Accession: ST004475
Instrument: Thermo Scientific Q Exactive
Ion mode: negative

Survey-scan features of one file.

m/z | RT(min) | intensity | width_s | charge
284.267 | 3.38 | 1.5e5 | 113 | -
254.034 | 3.38 | 6.2e4 | 22 | -
78.919 | 3.38 | 4.2e4 | 86 | -
242.078 | 3.38 | 4.1e4 | 19 | -
139.015 | 3.38 | 2.8e4 | 26 | -
162.049 | 3.38 | 2.5e4 | 19 | -
128.072 | 3.39 | 3.0e5 | 32 | -
141.070 | 3.39 | 1.3e5 | 9 | -
156.998 | 3.39 | 9.9e4 | 62 | -
348.087 | 3.39 | 5.5e4 | 32 | -
298.156 | 3.39 | 4.3e4 | 50 | -
149.061 | 3.39 | 4.2e4 | 164 | -
118.023 | 3.39 | 3.1e4 | 28 | -
114.936 | 3.40 | 1.1e5 | 8 | -
140.964 | 3.41 | 1.3e5 | 14 | -
119.947 | 3.41 | 3.8e4 | 29 | -
229.144 | 3.41 | 2.7e4 | 42 | -
241.217 | 3.42 | 5.1e4 | 97 | -
126.056 | 3.43 | 1.8e5 | 177 | -
123.964 | 3.43 | 7.8e4 | 13 | -
83.001 | 3.43 | 5.5e4 | 16 | -
236.096 | 3.43 | 3.2e4 | 44 | -
362.106 | 3.44 | 2.9e4 | 22 | -
154.051 | 3.44 | 2.7e4 | 32 | -
143.108 | 3.45 | 2.8e5 | 109 | -
106.041 | 3.46 | 1.2e5 | 66 | -
299.201 | 3.46 | 7.3e4 | 65 | -
80.917 | 3.46 | 4.3e4 | 93 | -
295.040 | 3.46 | 2.9e4 | 22 | -
242.961 | 3.46 | 2.9e4 | 47 | -
245.043 | 3.47 | 2.3e5 | 41 | -
277.084 | 3.48 | 2.8e4 | 29 | -
302.928 | 3.48 | 2.6e4 | 33 | -
130.136 | 3.49 | 3.8e4 | 6 | -
150.039 | 3.50 | 8.3e4 | 29 | -
519.347 | 3.50 | 3.4e4 | 32 | -
142.925 | 3.52 | 3.8e4 | 26 | -
157.006 | 3.52 | 3.5e4 | 44 | -
294.093 | 3.52 | 2.7e4 | 24 | -
114.936 | 3.53 | 1.3e5 | 21 | -
230.047 | 3.53 | 1.0e5 | 22 | -
213.094 | 3.53 | 4.6e4 | 31 | -
149.047 | 3.54 | 1.0e5 | 26 | -
181.135 | 3.54 | 6.8e4 | 153 | -
130.104 | 3.54 | 3.1e4 | 11 | -
124.984 | 3.54 | 3.0e4 | 35 | -
205.160 | 3.55 | 5.4e4 | 61 | -
171.139 | 3.57 | 1.9e5 | 119 | -
155.063 | 3.57 | 2.8e4 | 64 | -
327.181 | 3.58 | 3.2e4 | 56 | -
280.957 | 3.58 | 2.9e4 | 32 | -
405.213 | 3.58 | 2.7e4 | 30 | -
255.196 | 3.59 | 3.3e4 | 75 | -
164.058 | 3.60 | 7.4e4 | 17 | -
163.988 | 3.61 | 2.7e4 | 67 | -
200.174 | 3.62 | 3.5e4 | 63 | -
241.156 | 3.62 | 2.9e4 | 70 | -
346.260 | 3.63 | 3.0e4 | 34 | -
130.135 | 3.66 | 2.8e5 | 8 | -
130.040 | 3.67 | 2.8e5 | 9 | -
141.071 | 3.67 | 1.5e5 | 9 | -
99.020 | 3.67 | 2.7e4 | 70 | -
143.991 | 3.69 | 3.4e4 | 37 | -
165.034 | 3.71 | 9.1e4 | 26 | -
170.082 | 3.71 | 2.7e4 | 8 | -
83.050 | 3.71 | 2.6e4 | 10 | -
246.981 | 3.72 | 2.7e4 | 16 | -
204.970 | 3.72 | 2.7e4 | 20 | -
79.957 | 3.74 | 3.1e5 | 29 | -
269.964 | 3.75 | 2.7e4 | 13 | -
219.995 | 3.78 | 2.7e4 | 29 | -
141.070 | 3.79 | 1.8e5 | 10 | -
182.921 | 3.80 | 2.9e4 | 3 | -
129.092 | 3.82 | 1.2e5 | 87 | -
187.003 | 3.82 | 3.4e4 | 13 | -
139.020 | 3.82 | 2.6e4 | 29 | -
141.071 | 3.83 | 1.4e5 | 3 | -
130.136 | 3.83 | 1.1e5 | 3 | -
114.936 | 3.84 | 1.2e5 | 4 | -
286.978 | 3.84 | 3.1e4 | 23 | -
140.963 | 3.85 | 2.0e5 | 11 | -
142.998 | 3.85 | 3.3e4 | 26 | -
150.023 | 3.86 | 1.5e5 | 9 | -
521.033 | 3.86 | 7.7e4 | 9 | -
499.051 | 3.86 | 5.7e4 | 8 | -
419.957 | 3.86 | 4.9e4 | 9 | -
179.989 | 3.86 | 3.3e4 | 31 | -
401.946 | 3.86 | 3.0e4 | 8 | -
162.982 | 3.86 | 2.7e4 | 20 | -
176.093 | 3.87 | 1.7e5 | 24 | -
106.981 | 3.87 | 1.2e5 | 16 | -
418.000 | 3.87 | 1.0e5 | 14 | -
543.015 | 3.87 | 5.6e4 | 10 | -
113.989 | 3.87 | 3.3e4 | 95 | -
341.979 | 3.87 | 3.3e4 | 11 | -
151.061 | 3.87 | 2.9e4 | 34 | -
121.031 | 3.88 | 1.4e5 | 113 | -
564.997 | 3.89 | 4.2e4 | 16 | -
120.979 | 3.89 | 4.1e4 | 6 | -
80.965 | 3.89 | 3.4e4 | 16 | -
